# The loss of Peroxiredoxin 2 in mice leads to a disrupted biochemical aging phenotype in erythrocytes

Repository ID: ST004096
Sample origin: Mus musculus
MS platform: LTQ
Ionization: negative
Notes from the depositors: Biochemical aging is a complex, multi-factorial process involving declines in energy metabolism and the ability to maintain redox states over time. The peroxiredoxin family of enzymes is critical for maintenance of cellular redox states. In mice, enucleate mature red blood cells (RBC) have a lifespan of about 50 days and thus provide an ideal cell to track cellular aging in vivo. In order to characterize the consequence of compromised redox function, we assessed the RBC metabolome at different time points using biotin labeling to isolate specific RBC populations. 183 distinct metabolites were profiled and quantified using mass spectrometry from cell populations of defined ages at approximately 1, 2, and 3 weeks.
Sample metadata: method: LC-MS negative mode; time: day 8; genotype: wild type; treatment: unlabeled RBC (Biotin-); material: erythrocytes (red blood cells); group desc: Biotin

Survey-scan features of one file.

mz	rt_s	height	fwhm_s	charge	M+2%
485.4	328	4.9e3	3	-	-
911.5	328	3.0e3	4	-	-
454.5	328	1.4e4	1	1	-
413.2	328	9.4e3	4	-	-
368.5	328	8.0e3	7	-	-
573.4	328	8.0e3	7	-	-
365.5	328	7.8e3	3	-	-
442.3	328	7.7e3	10	-	-
604.3	328	7.0e3	3	-	-
248.4	328	5.1e3	5	-	-
830.2	328	4.8e3	5	-	-
888.1	328	4.8e3	5	-	-
561.6	328	1.5e4	10	-	-
636.4	328	1.5e4	4	-	-
430.4	328	1.4e4	2	-	-
506.4	328	1.3e4	2	-	-
518.5	328	1.1e4	10	-	-
456.7	328	9.4e3	4	-	-
661.8	328	8.6e3	9	-	-
846.2	328	7.9e3	2	-	-
651.7	328	7.7e3	3	-	-
766.6	328	7.1e3	6	-	-
709.3	328	6.5e3	4	-	-
362.5	328	6.2e3	5	-	-
617.5	328	5.3e3	5	-	-
838.4	328	4.6e3	3	-	-
607.5	328	4.3e3	2	-	-
812.4	328	3.6e3	6	-	-
842.2	328	3.6e3	4	-	-
601.0	329	1.3e4	2	-	-
647.5	329	1.2e4	7	-	-
111.2	329	1.1e4	6	-	-
871.0	329	9.5e3	2	-	-
568.6	329	7.1e3	2	-	-
579.4	329	6.1e3	4	-	-
140.2	329	5.5e3	5	-	-
814.7	329	5.3e3	3	-	-
498.6	329	4.4e3	3	-	-
537.8	329	1.3e4	3	-	-
533.4	329	1.3e4	2	-	-
